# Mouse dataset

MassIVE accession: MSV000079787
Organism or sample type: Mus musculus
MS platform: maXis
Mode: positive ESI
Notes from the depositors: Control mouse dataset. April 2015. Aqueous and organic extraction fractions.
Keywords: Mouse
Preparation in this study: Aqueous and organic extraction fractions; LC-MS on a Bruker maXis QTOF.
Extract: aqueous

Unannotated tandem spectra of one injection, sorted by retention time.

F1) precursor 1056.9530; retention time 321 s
peak,mass,int
1,101.069,22
2,102.053,23
3,129.100,31
4,149.073,30
5,187.144,39
6,215.138,26
7,217.076,20
8,260.106,100
9,373.191,67
10,374.188,27
11,453.814,18
12,465.292,21
13,520.255,22
14,675.873,20
15,839.510,19
16,871.485,24
17,872.507,18
18,903.518,21

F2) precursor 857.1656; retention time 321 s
peak,mass,int
1,102.054,42
2,104.052,39
3,120.080,44
4,129.101,92
5,136.075,46
6,149.074,52
7,186.127,35
8,187.144,60
9,201.123,38
10,215.141,67
11,229.116,39
12,260.105,100
13,373.191,61
14,383.150,40
15,661.409,44
16,725.918,71
17,789.969,47
18,853.993,47

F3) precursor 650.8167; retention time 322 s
peak,mass,int
1,102.054,28
2,110.072,30
3,129.102,100
4,136.075,48
5,149.072,36
6,175.120,19
7,185.094,20
8,186.122,20
9,187.142,54
10,197.128,26
11,215.139,21
12,240.131,30
13,251.149,22
14,260.107,59
15,373.186,34
16,453.798,36
17,604.384,33
18,639.421,21

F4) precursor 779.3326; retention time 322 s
peak,mass,int
1,102.052,22
2,110.070,27
3,120.079,48
4,129.102,55
5,136.075,31
6,149.073,46
7,186.124,21
8,187.144,47
9,197.128,20
10,201.125,23
11,215.139,24
12,243.130,24
13,260.105,100
14,373.186,33
15,602.344,24
16,661.410,22
17,725.925,44
18,726.437,37

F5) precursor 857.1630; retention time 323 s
peak,mass,int
1,102.053,21
2,104.053,23
3,129.101,62
4,136.074,39
5,159.091,21
6,187.143,39
7,201.121,19
8,213.091,20
9,215.139,25
10,226.116,26
11,228.166,20
12,260.106,100
13,261.110,29
14,374.182,20
15,678.367,21
16,726.422,23
17,837.989,21
18,854.987,25

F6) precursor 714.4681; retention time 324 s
peak,mass,int
1,102.056,27
2,110.068,26
3,120.079,45
4,129.102,100
5,136.076,77
6,167.117,25
7,187.145,54
8,195.113,31
9,215.137,65
10,217.082,26
11,239.149,30
12,244.094,27
13,260.106,72
14,300.115,32
15,371.193,32
16,374.188,33
17,405.210,28
18,661.901,28

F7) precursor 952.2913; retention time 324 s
peak,mass,int
1,102.050,29
2,129.101,45
3,137.075,27
4,157.099,31
5,187.144,54
6,215.138,41
7,216.145,30
8,244.083,35
9,260.105,100
10,300.122,46
11,344.183,36
12,373.182,39
13,383.156,30
14,506.254,31
15,521.243,29
16,741.414,29
17,823.397,30
18,854.497,27

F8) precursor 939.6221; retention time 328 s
peak,mass,int
1,110.072,29
2,120.079,31
3,129.102,84
4,136.074,57
5,149.075,39
6,186.123,27
7,187.144,58
8,200.143,34
9,201.121,42
10,215.138,46
11,244.089,38
12,260.106,100
13,411.222,31
14,486.254,36
15,619.318,32
16,811.930,30
17,871.480,32
18,903.505,26

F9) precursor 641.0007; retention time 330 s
peak,mass,int
1,129.100,97
2,157.103,38
3,159.087,37
4,199.106,38
5,214.120,55
6,228.133,39
7,308.101,52
8,317.195,37
9,406.325,37
10,412.449,38
11,433.880,39
12,455.993,38
13,519.988,47
14,542.927,40
15,564.799,36
16,588.705,39
17,600.305,39
18,602.015,100

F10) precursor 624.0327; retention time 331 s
peak,mass,int
1,289.943,1
2,331.952,2
3,351.960,1
4,393.970,3
5,395.964,1
6,413.976,2
7,415.972,3
8,455.986,3
9,457.980,1
10,475.993,3
11,477.989,7
12,540.005,14
13,541.010,2
14,558.017,5
15,622.029,100
16,624.030,4

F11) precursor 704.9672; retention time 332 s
peak,mass,int
1,110.068,24
2,129.101,100
3,136.075,58
4,149.071,25
5,175.117,27
6,186.124,24
7,187.145,52
8,201.122,27
9,215.139,35
10,233.170,30
11,243.136,21
12,260.104,88
13,286.104,23
14,300.120,27
15,373.185,21
16,453.798,24
17,602.358,20
18,668.906,36

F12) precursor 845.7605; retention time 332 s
peak,mass,int
1,110.070,42
2,120.082,25
3,129.102,100
4,136.075,44
5,149.077,23
6,157.097,27
7,183.115,27
8,185.087,21
9,187.142,53
10,243.133,60
11,260.104,56
12,261.105,22
13,274.103,22
14,383.159,24
15,453.804,26
16,520.263,22
17,732.948,28
18,733.467,27

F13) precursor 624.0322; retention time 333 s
peak,mass,int
1,289.943,1
2,331.955,1
3,351.958,1
4,393.970,3
5,413.976,2
6,415.972,2
7,455.987,2
8,475.993,4
9,477.989,5
10,540.005,12
11,541.006,2
12,558.016,5
13,622.029,100
14,624.032,3

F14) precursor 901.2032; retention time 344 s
peak,mass,int
1,110.070,78
2,120.080,77
3,129.101,100
4,155.078,39
5,159.089,36
6,169.057,39
7,219.079,56
8,226.117,38
9,226.155,72
10,240.093,52
11,244.164,35
12,267.107,38
13,347.204,36
14,399.211,41
15,468.292,43
16,470.725,57
17,484.220,37
18,555.281,39

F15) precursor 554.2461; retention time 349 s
peak,mass,int
1,104.055,5
2,169.103,5
3,192.117,5
4,288.120,4
5,347.690,6
6,368.205,5
7,371.984,5
8,421.010,4
9,430.892,6
10,448.401,5
11,462.219,4
12,481.198,5
13,500.210,7
14,518.231,7
15,519.219,5
16,536.232,16
17,537.247,7
18,554.245,100

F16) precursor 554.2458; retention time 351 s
peak,mass,int
1,160.037,3
2,184.076,4
3,222.084,3
4,268.233,2
5,271.181,3
6,383.971,3
7,388.041,3
8,428.100,3
9,473.740,3
10,493.694,3
11,497.433,2
12,500.205,5
13,518.219,6
14,519.217,3
15,536.239,14
16,537.243,6
17,538.243,3
18,554.246,100

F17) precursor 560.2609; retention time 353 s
peak,mass,int
1,226.080,16
2,237.057,13
3,276.087,14
4,276.186,13
5,312.889,13
6,337.256,21
7,361.042,13
8,361.420,12
9,391.322,14
10,462.673,13
11,506.236,26
12,507.226,21
13,508.220,16
14,524.234,20
15,525.251,21
16,531.336,12
17,558.241,19
18,560.260,100

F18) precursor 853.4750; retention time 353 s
peak,mass,int
1,110.070,52
2,120.079,90
3,127.086,28
4,129.101,100
5,136.075,32
6,159.090,42
7,173.128,31
8,181.096,34
9,183.148,30
10,186.087,29
11,201.124,45
12,213.088,39
13,215.137,30
14,226.147,28
15,231.060,27
16,280.165,34
17,295.143,28
18,560.261,29

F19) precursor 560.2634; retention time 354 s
peak,mass,int
1,107.085,12
2,129.101,14
3,155.084,14
4,187.113,14
5,244.967,13
6,262.937,13
7,279.048,14
8,308.081,13
9,401.106,13
10,428.862,13
11,443.056,15
12,447.116,19
13,472.956,13
14,484.715,16
15,514.074,13
16,524.230,17
17,555.250,13
18,560.261,100

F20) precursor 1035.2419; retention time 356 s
peak,mass,int
1,129.101,78
2,136.074,100
3,159.089,86
4,172.105,34
5,183.147,98
6,226.153,40
7,258.106,47
8,297.163,39
9,298.141,32
10,300.120,45
11,402.179,34
12,413.204,58
13,414.208,48
14,502.198,33
15,555.279,32
16,560.271,33
17,676.331,33
18,964.020,35

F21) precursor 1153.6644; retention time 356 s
peak,mass,int
1,120.077,27
2,129.102,54
3,136.075,100
4,155.080,22
5,169.134,35
6,181.097,21
7,183.149,47
8,186.117,23
9,211.141,33
10,231.121,21
11,294.181,21
12,300.118,36
13,341.168,23
14,385.207,25
15,413.208,39
16,581.807,23
17,622.031,30
18,645.264,21

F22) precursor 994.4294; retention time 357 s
peak,mass,int
1,110.069,30
2,120.080,100
3,121.082,28
4,129.101,90
5,136.075,48
6,142.085,32
7,186.126,27
8,201.123,40
9,212.104,57
10,226.114,35
11,244.129,30
12,256.130,40
13,295.144,29
14,297.158,38
15,410.168,32
16,411.179,31
17,436.218,69
18,958.494,34

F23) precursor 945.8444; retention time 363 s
peak,mass,int
1,110.070,36
2,120.079,91
3,129.101,100
4,130.103,26
5,136.074,84
6,159.091,54
7,171.110,27
8,183.148,35
9,185.092,28
10,187.146,25
11,200.139,37
12,201.122,39
13,226.149,44
14,256.126,33
15,314.180,25
16,357.175,25
17,555.310,26
18,805.455,24

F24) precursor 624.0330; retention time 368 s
peak,mass,int
1,289.944,1
2,331.956,2
3,393.969,3
4,395.964,1
5,413.977,2
6,415.971,2
7,455.986,3
8,475.994,2
9,477.988,5
10,540.005,13
11,541.007,2
12,558.015,5
13,622.028,100
14,624.030,3

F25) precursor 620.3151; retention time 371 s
peak,mass,int
1,289.942,7
2,290.926,6
3,331.955,12
4,333.949,7
5,351.960,7
6,353.955,6
7,393.970,23
8,413.976,22
9,415.970,9
10,455.987,17
11,457.982,8
12,475.991,21
13,477.989,36
14,478.985,7
15,540.006,100
16,541.004,9
17,558.014,31
18,559.023,6

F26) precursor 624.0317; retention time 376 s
peak,mass,int
1,289.941,1
2,331.953,2
3,351.958,1
4,393.969,3
5,413.977,2
6,415.971,2
7,455.989,3
8,475.995,3
9,477.989,5
10,540.005,14
11,541.007,2
12,558.014,5
13,622.028,100
14,624.032,3

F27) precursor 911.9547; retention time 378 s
peak,mass,int
1,110.070,53
2,120.080,25
3,129.101,100
4,130.064,28
5,136.075,75
6,159.090,62
7,169.096,51
8,183.148,53
9,254.112,37
10,274.105,49
11,387.148,25
12,786.445,53
13,786.780,95
14,787.109,54
15,787.448,41
16,875.501,36
17,875.833,44
18,876.160,36

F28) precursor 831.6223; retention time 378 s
peak,mass,int
1,110.070,63
2,120.080,35
3,129.102,97
4,130.063,38
5,136.075,85
6,141.101,37
7,159.091,100
8,169.095,69
9,173.127,36
10,183.148,51
11,201.086,35
12,254.112,44
13,274.103,48
14,721.407,32
15,786.445,66
16,786.779,81
17,787.111,61
18,787.449,32

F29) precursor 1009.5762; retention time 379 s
peak,mass,int
1,110.070,31
2,129.101,67
3,136.074,65
4,159.089,58
5,169.096,52
6,183.148,38
7,254.112,33
8,272.122,34
9,274.102,38
10,387.149,26
11,500.233,23
12,657.124,42
13,786.443,56
14,786.780,100
15,787.109,71
16,875.499,29
17,875.835,52
18,876.166,36

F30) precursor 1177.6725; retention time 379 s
peak,mass,int
1,129.102,100
2,136.076,58
3,159.090,91
4,169.094,48
5,183.149,39
6,201.086,40
7,254.112,47
8,272.121,34
9,274.103,66
10,387.149,65
11,500.231,44
12,786.446,46
13,786.779,55
14,787.116,40
15,875.492,71
16,875.832,60
17,876.163,60
18,876.497,38

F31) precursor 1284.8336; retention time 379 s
peak,mass,int
1,129.100,100
2,130.063,41
3,136.077,38
4,159.089,83
5,183.148,40
6,254.113,63
7,272.125,48
8,274.102,61
9,387.150,55
10,500.233,36
11,573.224,51
12,630.246,64
13,657.124,43
14,786.446,46
15,786.780,50
16,787.111,50
17,875.827,51
18,876.157,39

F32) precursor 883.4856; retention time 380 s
peak,mass,int
1,110.070,65
2,120.080,34
3,129.101,100
4,136.075,96
5,141.102,33
6,157.098,31
7,159.091,86
8,169.096,45
9,173.127,31
10,183.148,38
11,254.111,33
12,272.123,32
13,274.104,58
14,500.233,32
15,786.443,74
16,786.778,91
17,787.112,58
18,875.829,40

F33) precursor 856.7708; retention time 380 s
peak,mass,int
1,110.070,61
2,120.079,27
3,129.101,100
4,130.063,34
5,136.075,65
6,159.090,76
7,169.096,69
8,169.132,25
9,183.148,45
10,254.112,40
11,274.103,39
12,387.149,26
13,590.333,28
14,721.409,25
15,786.444,84
16,786.779,97
17,787.109,60
18,787.446,37

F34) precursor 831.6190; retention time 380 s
peak,mass,int
1,110.070,84
2,120.080,41
3,129.101,100
4,130.064,30
5,136.074,93
6,141.101,24
7,159.090,83
8,169.096,64
9,173.128,30
10,183.148,44
11,211.142,26
12,254.113,33
13,274.104,34
14,590.333,29
15,786.445,48
16,786.779,73
17,787.114,52
18,787.447,30

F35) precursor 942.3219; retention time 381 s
peak,mass,int
1,110.071,49
2,120.079,37
3,129.102,100
4,136.075,69
5,159.090,80
6,169.096,60
7,183.149,50
8,201.086,37
9,254.112,47
10,274.102,63
11,387.150,38
12,590.334,40
13,786.443,61
14,786.779,98
15,787.112,89
16,787.444,37
17,875.826,56
18,876.169,43

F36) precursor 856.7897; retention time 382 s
peak,mass,int
1,110.071,81
2,120.080,35
3,129.102,95
4,130.064,41
5,136.075,100
6,141.101,33
7,159.090,86
8,169.096,56
9,173.127,47
10,183.148,40
11,254.111,35
12,272.124,32
13,274.105,39
14,500.232,28
15,786.446,60
16,786.779,96
17,787.112,59
18,787.445,37

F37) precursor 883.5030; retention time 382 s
peak,mass,int
1,110.070,69
2,120.079,37
3,129.101,100
4,130.064,30
5,136.075,91
6,159.090,91
7,167.081,35
8,169.096,63
9,169.131,30
10,183.148,50
11,201.122,31
12,254.113,48
13,274.104,44
14,786.445,62
15,786.779,97
16,787.113,60
17,875.497,38
18,875.828,33

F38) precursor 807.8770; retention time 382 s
peak,mass,int
1,110.070,63
2,120.079,41
3,129.101,100
4,130.064,40
5,136.075,81
6,159.090,81
7,169.096,43
8,169.132,35
9,183.148,36
10,201.122,26
11,254.112,29
12,272.122,30
13,274.105,28
14,590.336,41
15,786.449,35
16,786.778,50
17,787.113,44
18,787.445,27

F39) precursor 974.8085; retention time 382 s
peak,mass,int
1,110.070,45
2,129.101,100
3,130.064,24
4,136.075,57
5,159.090,71
6,169.096,44
7,183.148,24
8,254.113,43
9,272.123,27
10,274.105,44
11,500.232,27
12,786.443,68
13,786.778,87
14,787.116,69
15,787.443,37
16,875.491,30
17,875.832,51
18,876.163,28

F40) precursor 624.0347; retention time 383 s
peak,mass,int
1,331.951,1
2,351.959,1
3,373.962,1
4,393.969,3
5,413.977,3
6,415.972,2
7,455.985,2
8,475.992,2
9,477.987,6
10,540.005,15
11,541.006,3
12,558.015,5
13,622.028,100
14,624.029,3

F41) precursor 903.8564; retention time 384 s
peak,mass,int
1,102.050,20
2,110.072,41
3,120.079,22
4,129.101,100
5,132.083,27
6,136.076,52
7,159.091,46
8,169.096,33
9,173.128,31
10,183.150,21
11,197.127,19
12,201.122,24
13,226.119,21
14,285.128,19
15,387.149,28
16,545.245,20
17,786.785,28
18,787.124,25

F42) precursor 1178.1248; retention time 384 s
peak,mass,int
1,129.101,67
2,136.075,46
3,159.091,100
4,169.096,54
5,211.142,33
6,254.113,42
7,272.121,43
8,274.105,37
9,387.148,51
10,500.234,40
11,630.249,35
12,786.448,44
13,786.780,71
14,787.110,36
15,875.502,53
16,875.829,40
17,876.160,33
18,876.492,40

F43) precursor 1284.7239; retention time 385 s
peak,mass,int
1,110.068,39
2,129.101,99
3,136.073,50
4,141.102,50
5,159.092,56
6,169.095,34
7,183.151,35
8,254.112,32
9,268.160,32
10,274.105,67
11,275.098,29
12,387.152,58
13,500.231,46
14,786.446,37
15,786.789,100
16,787.122,52
17,875.833,39
18,876.167,33

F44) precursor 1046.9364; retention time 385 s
peak,mass,int
1,120.079,28
2,129.102,100
3,130.063,29
4,136.075,28
5,159.089,63
6,169.098,35
7,201.085,28
8,254.115,49
9,274.103,42
10,387.149,34
11,500.232,31
12,630.248,35
13,657.124,29
14,786.453,56
15,786.781,56
16,787.110,40
17,875.833,33
18,876.163,28

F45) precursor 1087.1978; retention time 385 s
peak,mass,int
1,110.071,34
2,129.101,100
3,130.064,37
4,136.076,55
5,159.090,65
6,169.097,32
7,254.113,30
8,272.117,37
9,274.104,57
10,385.205,30
11,387.151,55
12,630.251,40
13,657.121,45
14,786.455,41
15,786.781,81
16,787.106,55
17,875.835,45
18,876.182,35

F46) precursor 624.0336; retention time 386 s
peak,mass,int
1,289.942,1
2,331.953,2
3,351.960,1
4,393.969,4
5,413.978,2
6,415.972,3
7,455.986,3
8,475.992,4
9,477.988,5
10,540.005,12
11,541.009,2
12,558.013,5
13,622.028,100
14,624.032,2

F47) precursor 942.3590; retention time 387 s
peak,mass,int
1,110.070,50
2,120.079,52
3,129.101,64
4,136.075,100
5,159.090,82
6,169.096,73
7,169.132,33
8,185.093,35
9,226.118,44
10,254.116,56
11,274.103,48
12,657.124,34
13,657.377,30
14,786.446,67
15,786.778,75
16,787.123,46
17,787.448,34
18,875.830,33

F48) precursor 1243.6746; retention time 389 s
peak,mass,int
1,110.072,53
2,120.079,100
3,129.101,29
4,159.093,41
5,191.115,27
6,215.136,27
7,216.096,24
8,225.091,31
9,226.093,27
10,284.119,25
11,468.227,25
12,523.869,24
13,549.900,36
14,550.082,25
15,658.840,24
16,694.097,27
17,794.447,28
18,1112.813,28

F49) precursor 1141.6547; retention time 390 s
peak,mass,int
1,110.069,93
2,120.080,71
3,129.101,100
4,136.075,67
5,157.100,33
6,159.092,40
7,169.095,33
8,212.099,59
9,215.135,34
10,226.119,45
11,226.151,38
12,235.107,36
13,284.129,42
14,301.147,31
15,358.151,33
16,512.566,32
17,526.666,33
18,798.723,32

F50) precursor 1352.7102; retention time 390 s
peak,mass,int
1,110.073,59
2,120.080,98
3,129.102,100
4,136.077,54
5,157.133,44
6,169.094,43
7,191.117,49
8,284.121,60
9,476.269,32
10,546.478,44
11,666.343,48
12,683.108,33
13,694.601,41
14,1167.591,33
15,1186.204,33
16,1227.771,33
17,1330.911,35
18,1349.848,33

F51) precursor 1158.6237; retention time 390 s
peak,mass,int
1,110.069,31
2,112.079,20
3,120.079,100
4,129.102,83
5,136.075,34
6,159.090,18
7,183.150,22
8,185.129,31
9,191.118,20
10,219.111,19
11,227.102,17
12,235.103,25
13,258.119,19
14,266.161,25
15,284.124,17
16,659.083,29
17,659.341,21
18,687.609,22

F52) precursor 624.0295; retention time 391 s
peak,mass,int
1,289.942,1
2,291.936,1
3,331.957,1
4,351.957,1
5,393.968,3
6,413.975,2
7,415.973,3
8,455.987,3
9,457.983,1
10,475.993,4
11,477.988,6
12,478.987,1
13,540.004,13
14,541.007,2
15,558.016,5
16,622.027,100
17,624.033,3

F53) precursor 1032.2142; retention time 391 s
peak,mass,int
1,120.081,70
2,129.102,100
3,136.075,44
4,159.092,42
5,185.089,32
6,201.109,33
7,212.092,32
8,214.160,39
9,215.136,61
10,217.083,38
11,221.125,33
12,226.115,50
13,229.100,51
14,239.148,44
15,240.135,42
16,244.102,35
17,413.172,34
18,612.233,36

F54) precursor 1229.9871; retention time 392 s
peak,mass,int
1,110.071,31
2,120.079,100
3,129.101,78
4,136.075,61
5,143.076,24
6,183.149,29
7,219.110,32
8,226.119,29
9,226.151,25
10,282.176,22
11,284.122,29
12,523.674,33
13,523.870,28
14,527.662,25
15,550.084,28
16,550.494,25
17,687.606,27
18,887.782,29

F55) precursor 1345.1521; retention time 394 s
peak,mass,int
1,110.071,29
2,119.050,25
3,120.082,100
4,129.101,92
5,136.076,53
6,169.094,31
7,183.150,28
8,264.096,27
9,266.162,29
10,284.119,34
11,387.150,28
12,555.674,28
13,578.315,26
14,662.598,25
15,687.351,25
16,687.589,27
17,694.609,39
18,854.417,29

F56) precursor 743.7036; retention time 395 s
peak,mass,int
1,110.069,44
2,129.101,100
3,130.104,13
4,136.075,30
5,152.144,13
6,167.085,15
7,187.069,18
8,195.076,17
9,199.072,15
10,215.136,33
11,223.109,13
12,227.062,13
13,240.132,24
14,242.194,13
15,270.146,14
16,328.114,14
17,357.175,15
18,360.121,14

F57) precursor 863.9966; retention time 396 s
peak,mass,int
1,110.071,17
2,120.080,37
3,129.102,100
4,130.064,17
5,130.101,19
6,136.074,30
7,159.091,52
8,171.113,15
9,197.123,16
10,212.102,16
11,217.086,19
12,223.112,15
13,240.135,30
14,242.183,16
15,244.096,16
16,259.087,16
17,643.353,18
18,786.449,19

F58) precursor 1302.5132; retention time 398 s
peak,mass,int
1,110.071,24
2,120.079,100
3,129.102,35
4,136.074,34
5,173.128,24
6,201.087,17
7,211.143,19
8,212.099,24
9,226.158,23
10,263.103,20
11,266.157,16
12,335.161,15
13,523.859,17
14,552.081,20
15,555.888,20
16,690.266,16
17,977.649,15
18,1300.986,19

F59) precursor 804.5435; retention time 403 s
peak,mass,int
1,102.053,17
2,103.059,19
3,110.071,36
4,120.079,49
5,129.101,100
6,132.080,18
7,136.073,35
8,159.090,29
9,167.083,19
10,169.131,19
11,183.145,17
12,200.138,17
13,201.121,23
14,203.102,19
15,226.119,17
16,243.133,19
17,357.214,21
18,655.369,23

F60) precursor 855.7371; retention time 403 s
peak,mass,int
1,102.053,29
2,110.070,76
3,120.079,78
4,129.102,100
5,136.075,70
6,159.090,49
7,169.133,39
8,173.128,30
9,201.122,32
10,209.099,30
11,212.104,29
12,216.103,28
13,228.134,41
14,235.134,32
15,253.096,25
16,286.132,28
17,563.804,26
18,822.389,26
